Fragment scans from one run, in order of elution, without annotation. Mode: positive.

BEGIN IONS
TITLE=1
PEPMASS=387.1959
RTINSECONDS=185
95.0871 555
141.0990 605
149.0995 535
174.1133 545
180.8880 484
207.1354 999
310.1195 565
371.2230 676
385.0744 484
385.2185 666
END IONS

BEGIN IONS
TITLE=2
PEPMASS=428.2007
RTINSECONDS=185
145.0460 666
170.1001 793
251.0168 777
261.1382 793
295.9532 729
298.1761 745
305.8930 682
354.0959 999
354.8716 713
426.2269 777
END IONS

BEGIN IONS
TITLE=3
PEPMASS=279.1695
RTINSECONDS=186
120.0775 659
121.0863 979
154.8620 639
165.0939 799
223.0998 759
233.1487 679
263.1329 599
277.0762 999
277.0994 699
277.1557 839
END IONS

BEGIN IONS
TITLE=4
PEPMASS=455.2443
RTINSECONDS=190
175.0997 460
189.1119 389
195.1257 371
262.1525 398
311.1581 398
366.1176 354
423.1664 362
434.1936 380
452.2481 354
455.2499 999
END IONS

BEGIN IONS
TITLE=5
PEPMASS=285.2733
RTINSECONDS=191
99.0778 211
111.0808 202
135.0446 202
160.0769 215
163.1232 257
173.1484 229
201.1773 206
221.0683 220
248.1244 220
283.1511 999
END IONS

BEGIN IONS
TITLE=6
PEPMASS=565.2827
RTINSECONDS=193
153.0543 315
193.0903 300
225.0782 247
283.1523 568
307.1122 558
309.1250 326
323.1470 415
512.2918 273
555.7892 258
565.2846 999
END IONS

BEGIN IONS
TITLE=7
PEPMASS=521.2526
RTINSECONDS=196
137.0993 96
143.1063 103
225.1142 92
225.1530 92
273.0297 98
388.4175 103
431.1633 111
474.1486 111
509.4896 98
521.2567 999
END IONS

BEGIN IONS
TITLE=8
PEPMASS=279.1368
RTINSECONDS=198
101.8748 251
211.0801 280
226.1127 275
233.1763 257
234.0676 286
258.0792 543
267.0998 245
277.1376 304
279.1343 350
279.1383 999
END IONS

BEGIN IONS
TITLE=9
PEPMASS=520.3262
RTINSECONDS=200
78.8828 547
194.0595 400
252.1345 443
264.0863 400
266.1182 460
266.1669 487
277.1294 460
415.2495 408
503.3096 573
520.3334 999
END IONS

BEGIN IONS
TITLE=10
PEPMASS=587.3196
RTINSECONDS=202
133.0909 777
135.1002 377
155.0714 496
305.1611 621
309.1989 370
318.1274 385
341.1829 370
560.1530 444
576.2834 385
587.3169 999
END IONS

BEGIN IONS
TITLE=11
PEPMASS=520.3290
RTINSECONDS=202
177.1072 479
179.0327 520
219.1009 918
237.1135 550
275.0891 571
279.1246 469
293.1357 520
466.0834 489
503.3077 999
504.3142 550
END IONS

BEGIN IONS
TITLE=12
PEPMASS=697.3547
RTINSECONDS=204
139.0357 324
232.0319 263
273.0297 319
369.2588 283
499.3026 252
505.1322 268
577.6456 288
610.8040 288
632.8043 268
697.3627 999
END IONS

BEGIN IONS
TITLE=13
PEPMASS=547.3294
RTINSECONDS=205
133.0833 372
134.0909 416
160.1926 408
177.1052 525
265.1634 780
283.1488 467
354.2346 394
537.0728 467
545.1943 489
545.7879 999
END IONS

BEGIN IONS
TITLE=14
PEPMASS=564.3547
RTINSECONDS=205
305.1277 797
313.0990 632
317.0345 632
323.1378 620
326.0854 746
383.1047 607
435.1187 658
547.3303 999
556.8126 721
558.8951 670
END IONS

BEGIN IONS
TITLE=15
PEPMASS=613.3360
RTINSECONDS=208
105.0346 91
201.0443 95
251.1019 112
326.7001 105
561.9574 93
589.0278 108
610.3086 147
611.3261 157
611.8307 244
613.3394 999
END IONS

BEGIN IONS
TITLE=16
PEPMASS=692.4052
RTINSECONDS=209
181.0460 239
181.0942 227
223.0373 235
267.1526 214
281.1394 227
365.1848 214
568.6249 239
675.3786 491
676.3856 243
692.4073 999
END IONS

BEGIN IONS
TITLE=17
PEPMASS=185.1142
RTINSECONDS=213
92.1027 111
103.0533 118
128.0935 79
141.9538 113
145.1036 202
158.1462 104
160.0768 118
167.0046 102
167.1075 116
185.1137 999
END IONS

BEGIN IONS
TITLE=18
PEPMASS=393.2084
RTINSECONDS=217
227.1762 500
239.1002 527
252.1262 999
261.1319 500
263.1474 527
274.1339 601
318.1696 537
349.1866 786
391.1875 731
391.2360 527
END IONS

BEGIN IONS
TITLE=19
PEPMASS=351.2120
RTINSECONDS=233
191.1098 86
197.1131 132
205.1360 105
235.1325 96
235.1651 88
285.1083 88
344.2040 84
345.7048 84
349.1689 112
351.2129 999
END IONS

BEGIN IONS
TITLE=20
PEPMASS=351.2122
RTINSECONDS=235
139.1130 95
209.0842 87
238.1101 150
293.1492 84
303.0972 84
312.0432 113
313.1270 103
334.2112 84
349.1595 132
351.2114 999
END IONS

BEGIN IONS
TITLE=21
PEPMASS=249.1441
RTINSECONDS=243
135.0536 982
155.1072 723
179.0376 896
179.0806 706
183.1139 775
187.0835 689
199.0849 999
212.8073 844
228.1009 878
238.0978 947
END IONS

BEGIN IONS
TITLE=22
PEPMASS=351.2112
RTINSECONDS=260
211.0926 46
251.2224 40
255.2067 45
285.7543 43
295.0439 37
333.2085 43
345.9495 49
349.1654 61
349.1985 97
351.2144 999
END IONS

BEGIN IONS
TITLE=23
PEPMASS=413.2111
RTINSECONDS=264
107.0434 238
109.1021 252
116.0597 257
253.1250 225
259.9597 225
279.0815 238
387.1715 234
397.2234 234
411.2115 238
413.2166 999
END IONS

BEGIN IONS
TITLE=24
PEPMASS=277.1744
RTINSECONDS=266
130.0746 538
149.0236 626
168.9939 527
169.1000 472
177.1178 384
226.1189 450
259.2061 538
275.0794 549
275.1553 472
277.1711 999
END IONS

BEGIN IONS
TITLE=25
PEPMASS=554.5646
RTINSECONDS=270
221.1273 496
243.1458 616
265.1602 671
283.1690 503
523.0650 496
539.3269 488
550.0703 464
551.2473 488
551.3050 999
552.3307 719
END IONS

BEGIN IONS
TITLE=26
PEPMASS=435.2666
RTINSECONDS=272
125.0549 333
179.1256 281
227.1311 511
231.1260 356
291.1927 287
392.0854 293
401.2075 293
433.2108 568
433.2540 448
435.2726 999
END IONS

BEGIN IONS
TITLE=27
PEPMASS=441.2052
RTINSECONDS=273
114.0634 191
127.1088 198
243.9969 191
247.1502 221
249.0939 183
261.1052 343
316.1281 198
419.1960 217
439.2315 191
441.2101 999
END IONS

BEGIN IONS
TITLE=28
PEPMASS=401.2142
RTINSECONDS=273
114.9878 361
147.0739 347
160.0416 326
198.0726 305
221.0829 319
260.0235 465
270.1725 361
294.3224 389
304.9958 305
401.2188 999
END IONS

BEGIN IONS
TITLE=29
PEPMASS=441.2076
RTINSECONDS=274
150.9759 56
173.0540 62
183.1033 62
201.0530 58
238.1165 76
254.1104 60
261.1127 101
397.1624 70
427.5009 60
441.2099 999
END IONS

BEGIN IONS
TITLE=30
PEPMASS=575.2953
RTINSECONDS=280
180.9232 734
190.1179 696
261.1067 999
358.9444 771
393.2101 923
521.3044 911
572.7341 721
572.9104 696
573.3160 734
575.2940 898
END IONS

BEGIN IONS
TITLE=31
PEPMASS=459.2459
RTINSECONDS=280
155.1100 583
157.1019 571
333.2047 619
359.9934 606
360.3334 547
379.1381 571
428.1725 642
441.2019 595
456.7335 642
459.2433 999
END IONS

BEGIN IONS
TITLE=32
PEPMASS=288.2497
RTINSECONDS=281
105.0776 554
111.0392 521
129.1703 576
204.1353 554
211.1126 652
252.2301 999
270.2153 478
270.2476 879
272.0637 521
286.2771 478
END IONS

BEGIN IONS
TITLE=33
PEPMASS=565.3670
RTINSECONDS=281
322.0085 230
329.1715 363
360.2954 230
459.0331 243
510.9507 290
519.2260 239
563.2937 316
563.3117 470
563.3535 653
565.3743 999
END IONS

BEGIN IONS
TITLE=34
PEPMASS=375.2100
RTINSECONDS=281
137.0643 394
199.1498 438
206.0164 587
206.0821 394
208.0555 421
242.2065 350
261.0774 359
329.8777 500
333.2114 430
375.2111 999
END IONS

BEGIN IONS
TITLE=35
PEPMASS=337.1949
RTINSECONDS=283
123.0157 432
167.0767 439
175.1523 351
182.1270 376
240.2311 328
279.1176 360
297.0879 408
321.1731 336
335.2149 671
337.1967 999
END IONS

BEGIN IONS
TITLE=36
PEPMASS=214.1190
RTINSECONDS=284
97.9872 276
129.0549 351
136.1198 117
142.0795 468
177.9556 393
188.1278 106
214.1228 999
END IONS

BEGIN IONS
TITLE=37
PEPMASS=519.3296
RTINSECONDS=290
237.1624 293
317.2085 316
387.2122 339
451.2331 305
460.7575 299
485.3084 299
501.3282 412
517.2786 926
517.3222 350
519.3229 999
END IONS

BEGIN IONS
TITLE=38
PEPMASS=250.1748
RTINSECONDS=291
137.0970 492
171.1013 521
207.9436 563
210.0527 619
230.1410 633
232.1745 535
232.9485 633
234.9949 422
235.0920 506
250.1763 999
END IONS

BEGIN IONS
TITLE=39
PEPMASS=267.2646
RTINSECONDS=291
81.0990 733
109.0958 850
111.1217 749
190.0822 866
223.2132 716
226.0231 766
229.0975 733
233.1551 716
246.1003 899
256.1740 999
END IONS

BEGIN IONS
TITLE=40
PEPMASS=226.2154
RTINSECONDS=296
95.0854 208
123.0798 167
137.0970 193
147.1222 186
158.0887 241
167.0356 163
181.9713 175
207.1393 167
211.1299 175
226.2159 999
END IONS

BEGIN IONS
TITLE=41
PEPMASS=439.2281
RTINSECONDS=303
109.0644 197
168.0711 197
198.0361 204
213.0775 174
328.0758 177
417.7300 204
419.2039 193
437.2218 255
437.2735 328
439.2302 999
END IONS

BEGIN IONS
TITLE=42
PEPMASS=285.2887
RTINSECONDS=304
106.1124 513
111.1193 342
127.1064 495
130.0788 333
187.1707 351
193.1510 306
240.2320 702
249.1472 405
267.1949 396
285.2895 999
END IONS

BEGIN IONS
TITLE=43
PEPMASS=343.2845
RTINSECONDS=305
91.0533 123
146.0811 113
226.2140 220
233.1214 120
235.2749 113
240.2319 999
241.2369 308
248.0898 132
261.1158 130
333.1607 109
END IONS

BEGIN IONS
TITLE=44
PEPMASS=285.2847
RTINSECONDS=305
131.1047 517
170.8877 540
205.0804 740
229.0731 658
231.1168 670
234.1893 564
247.1712 564
275.1119 611
283.1924 529
285.2885 999
END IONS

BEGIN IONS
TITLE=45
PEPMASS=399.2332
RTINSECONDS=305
121.1027 435
227.1331 292
241.1729 305
241.7265 292
344.9871 337
345.2326 285
372.1748 311
381.2209 298
389.2179 298
399.2284 999
END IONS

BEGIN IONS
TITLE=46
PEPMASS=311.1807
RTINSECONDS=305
95.0833 545
107.0885 545
137.0969 545
211.1616 602
216.1070 568
238.1410 636
257.1671 704
262.0977 942
276.2123 568
309.1292 999
END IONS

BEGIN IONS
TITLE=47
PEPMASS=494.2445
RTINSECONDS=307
145.0702 569
159.1064 593
249.1350 685
281.1265 581
371.7298 569
387.6727 697
491.2598 662
491.2912 976
492.3011 918
494.2462 999
END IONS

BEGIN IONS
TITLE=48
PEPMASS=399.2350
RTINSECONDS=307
79.9738 333
143.0898 326
158.9183 292
212.1319 299
224.2164 367
227.1298 591
242.0983 380
369.9555 299
381.2261 340
399.2380 999
END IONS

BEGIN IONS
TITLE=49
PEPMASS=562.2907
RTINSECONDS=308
157.0670 535
161.0960 535
257.8077 545
297.1466 535
356.2346 606
369.1979 676
418.1053 585
419.2455 545
543.2955 706
559.3230 999
END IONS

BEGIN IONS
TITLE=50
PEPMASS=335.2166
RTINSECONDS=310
105.0654 208
149.1304 208
163.0750 208
167.0716 196
172.1051 216
188.1417 200
201.0927 212
245.0719 216
283.2195 216
335.2183 999
END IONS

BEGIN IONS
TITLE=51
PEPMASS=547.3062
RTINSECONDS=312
173.1355 475
259.0941 475
359.2021 655
369.2286 557
397.1353 483
489.4965 508
511.2888 516
511.3654 516
545.3397 999
547.2993 508
END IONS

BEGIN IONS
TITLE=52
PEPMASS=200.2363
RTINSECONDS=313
94.9534 187
109.1000 121
141.9374 131
143.9386 174
158.9634 149
163.1004 174
174.9652 125
181.0865 152
188.9835 112
200.2366 999
END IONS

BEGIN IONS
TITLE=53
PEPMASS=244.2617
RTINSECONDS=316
78.9748 137
107.0515 137
135.0522 131
145.1013 153
158.9583 125
163.1562 165
210.0468 159
219.1754 125
235.1224 162
244.2634 999
END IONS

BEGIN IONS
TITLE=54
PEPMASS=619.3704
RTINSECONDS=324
245.1333 766
350.1563 408
412.6655 400
471.6818 441
532.5399 425
603.3553 416
609.3689 408
617.3376 558
617.3730 941
619.3781 999
END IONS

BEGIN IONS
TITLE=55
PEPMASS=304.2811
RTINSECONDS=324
137.0550 242
152.9166 228
167.0691 213
244.9899 291
256.2654 204
268.2705 213
269.2652 199
285.1621 209
287.1991 233
304.2833 999
END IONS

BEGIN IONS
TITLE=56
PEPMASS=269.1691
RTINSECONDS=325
121.1071 169
166.1750 239
167.1488 182
211.9868 244
213.1330 145
243.1025 202
251.2064 194
267.1566 136
267.1877 173
269.1661 999
END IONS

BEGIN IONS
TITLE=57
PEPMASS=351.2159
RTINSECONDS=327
105.0714 435
139.1036 537
193.1372 426
231.1532 462
232.2196 555
283.1453 472
293.2578 462
298.1555 481
335.1724 490
351.2178 999
END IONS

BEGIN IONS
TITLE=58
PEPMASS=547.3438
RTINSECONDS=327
105.0754 270
367.2263 256
369.2167 343
387.2383 999
388.2394 420
409.6862 270
511.7826 400
520.7775 270
529.3229 323
530.3227 304
END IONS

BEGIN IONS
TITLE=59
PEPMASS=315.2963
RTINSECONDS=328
125.0985 381
128.1295 291
227.1281 363
254.2494 999
255.2505 309
268.2391 345
280.2572 351
298.2790 303
298.3136 375
315.2981 502
END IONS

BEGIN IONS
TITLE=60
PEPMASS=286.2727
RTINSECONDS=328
145.1155 315
173.1429 370
176.9824 294
226.1094 267
229.2146 294
268.2615 999
269.2506 294
284.1509 294
284.2843 280
286.2696 753
END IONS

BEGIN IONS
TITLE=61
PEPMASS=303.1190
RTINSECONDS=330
113.0559 481
132.1757 386
145.0173 405
162.8867 396
193.1014 537
264.1542 547
285.2762 405
294.3087 330
301.1358 528
303.1168 999
END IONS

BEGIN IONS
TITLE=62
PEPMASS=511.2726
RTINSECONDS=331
121.1048 649
171.1427 614
234.1405 614
288.9285 638
293.1694 638
320.1359 649
370.2267 926
445.9213 614
485.2817 638
511.2707 999
END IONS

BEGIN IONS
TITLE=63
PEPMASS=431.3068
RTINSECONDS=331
178.0698 113
188.1006 138
236.1611 136
254.2469 999
255.2491 270
256.2556 183
267.2006 131
298.2748 476
307.8528 120
431.3094 347
END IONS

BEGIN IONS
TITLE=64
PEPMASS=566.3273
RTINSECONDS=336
150.0212 558
221.0918 569
221.1362 581
277.1692 581
305.1765 523
363.9577 581
377.1097 604
451.2497 569
462.7374 662
563.3521 999
END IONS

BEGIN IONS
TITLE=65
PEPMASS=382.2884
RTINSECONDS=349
137.0991 380
240.1599 407
290.1644 460
297.9149 416
317.1974 398
323.2914 407
342.1792 433
350.1742 451
368.2339 451
382.2941 999
END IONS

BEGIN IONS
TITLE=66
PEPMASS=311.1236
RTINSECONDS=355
142.9370 339
150.1358 189
153.0221 226
161.1363 174
177.1309 226
229.1576 184
291.1964 184
293.2084 198
309.2093 203
311.1247 999
END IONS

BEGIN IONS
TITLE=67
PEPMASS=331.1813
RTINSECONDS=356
79.0101 511
105.0355 999
105.0694 569
135.1186 523
148.9651 581
149.0600 964
188.0733 523
277.2090 523
284.3123 639
315.2017 604
END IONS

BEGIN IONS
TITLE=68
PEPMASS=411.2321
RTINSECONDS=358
149.0867 150
155.1125 122
209.1537 105
231.1657 103
244.2056 120
279.1412 131
351.7372 141
363.0436 101
409.2103 124
411.2296 999
END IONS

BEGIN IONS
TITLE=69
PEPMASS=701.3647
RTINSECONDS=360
135.1140 833
283.1022 782
365.3376 799
461.2532 816
517.3004 916
547.2455 782
669.4128 865
680.3795 833
681.8392 899
699.4084 999
END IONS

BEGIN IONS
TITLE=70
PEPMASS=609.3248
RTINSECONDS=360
107.0866 740
199.1676 758
227.1674 758
368.2804 965
435.2770 809
486.2910 809
506.8560 775
564.3152 758
602.6708 809
605.9391 999
END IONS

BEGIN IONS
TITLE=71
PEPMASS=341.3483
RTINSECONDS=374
105.0327 216
106.0490 294
122.0684 194
163.0748 222
287.2665 311
297.3145 194
300.2180 266
333.7860 216
339.2525 250
341.3514 999
END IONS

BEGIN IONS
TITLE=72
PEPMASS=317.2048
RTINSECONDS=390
85.0570 255
141.0186 441
149.0645 310
199.1524 289
297.2694 276
301.2323 338
302.7196 317
313.0777 227
315.2013 234
317.2091 999
END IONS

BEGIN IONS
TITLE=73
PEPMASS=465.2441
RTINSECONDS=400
168.1075 71
213.0343 84
215.1223 71
351.2445 71
383.1516 118
385.2915 999
386.2925 241
420.1831 74
461.1549 73
463.2981 164
END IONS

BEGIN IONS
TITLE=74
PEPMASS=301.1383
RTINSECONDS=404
117.0650 140
149.1325 150
155.1791 170
171.1035 144
190.9995 144
215.0577 167
245.0777 291
258.2578 154
299.1942 180
301.1412 999
END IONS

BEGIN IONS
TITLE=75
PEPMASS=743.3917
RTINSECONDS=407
129.0595 116
243.1055 113
483.3658 999
484.3668 353
484.4316 107
655.7338 111
673.4158 113
714.1011 107
720.4230 124
741.4025 156
END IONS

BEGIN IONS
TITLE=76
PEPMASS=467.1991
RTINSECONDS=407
135.0006 318
160.0844 312
163.1180 293
191.1097 579
198.9644 490
383.1400 344
385.3052 318
435.2933 299
453.3535 286
467.1975 999
END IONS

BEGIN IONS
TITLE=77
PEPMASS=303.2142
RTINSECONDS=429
117.0210 204
142.0868 116
145.0865 999
146.0909 116
147.1947 109
156.0683 179
201.1453 179
227.1735 162
240.9877 98
301.2951 144
END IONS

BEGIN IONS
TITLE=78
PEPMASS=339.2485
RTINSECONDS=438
95.0891 556
163.0798 391
185.0231 443
193.0460 381
203.1041 381
212.2098 433
294.1789 402
337.0225 391
337.1000 865
339.2454 999
END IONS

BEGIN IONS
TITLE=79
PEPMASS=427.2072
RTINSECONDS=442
129.0550 88
142.9384 97
154.0582 86
160.1198 84
226.9485 105
283.2764 89
313.6736 91
383.3428 86
403.2226 88
427.2076 999
END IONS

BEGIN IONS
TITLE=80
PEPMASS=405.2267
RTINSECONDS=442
139.0803 174
283.2630 370
296.1762 214
323.2884 227
325.2716 999
327.2729 147
359.3252 147
386.3571 156
403.2106 174
403.2977 192
END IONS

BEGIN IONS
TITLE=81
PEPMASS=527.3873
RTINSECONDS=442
205.1974 437
235.1224 464
275.1122 464
300.3526 455
443.8605 544
446.9478 446
525.2995 883
525.3602 803
525.8350 999
525.8508 633
END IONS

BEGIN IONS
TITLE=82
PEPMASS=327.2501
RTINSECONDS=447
106.0734 544
143.0847 594
165.1578 581
207.1919 493
285.1885 493
285.2806 809
286.2853 506
290.0322 493
325.1586 569
325.1974 999
END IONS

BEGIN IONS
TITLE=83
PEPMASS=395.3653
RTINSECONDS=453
105.0713 111
108.0938 113
132.0863 103
133.1016 176
163.1525 109
229.1812 113
255.2204 178
334.1490 122
362.1936 126
395.3637 999
END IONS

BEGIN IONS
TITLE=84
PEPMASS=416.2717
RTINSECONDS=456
187.1161 55
295.2010 104
295.2618 78
298.1622 55
307.1786 54
307.6672 56
400.2776 53
406.2849 54
414.3274 132
416.2727 999
END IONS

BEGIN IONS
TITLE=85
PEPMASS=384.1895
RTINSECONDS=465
111.1194 229
147.1124 193
207.8600 276
239.2417 193
272.0600 193
291.2741 161
331.9953 219
368.3847 416
382.3031 177
384.1928 999
END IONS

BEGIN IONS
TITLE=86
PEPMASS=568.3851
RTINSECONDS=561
226.9518 551
362.9209 706
411.3199 263
430.9123 999
431.9118 345
485.3872 247
544.6830 268
564.9142 469
565.6452 453
566.8799 386
END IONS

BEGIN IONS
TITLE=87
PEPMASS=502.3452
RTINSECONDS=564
362.9268 136
365.7594 143
431.9772 141
454.3580 120
459.5400 115
480.9679 115
487.3719 123
491.3596 149
499.3714 133
502.3439 999
END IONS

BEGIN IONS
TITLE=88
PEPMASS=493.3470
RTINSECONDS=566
210.0894 110
239.1489 95
328.2495 97
347.4081 104
349.2340 93
359.2221 97
412.8337 93
455.3377 108
491.3702 106
493.3446 999
END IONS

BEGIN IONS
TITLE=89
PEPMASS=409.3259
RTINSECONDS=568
161.7979 218
226.9381 188
243.9334 224
328.8859 36
392.3318 248
409.3236 999
END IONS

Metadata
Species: Homo sapiens
Mass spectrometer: maXis
Extract: ethanol-water (1:1)
Method: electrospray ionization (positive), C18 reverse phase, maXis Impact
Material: skin swab
Clinical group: healthy
Project: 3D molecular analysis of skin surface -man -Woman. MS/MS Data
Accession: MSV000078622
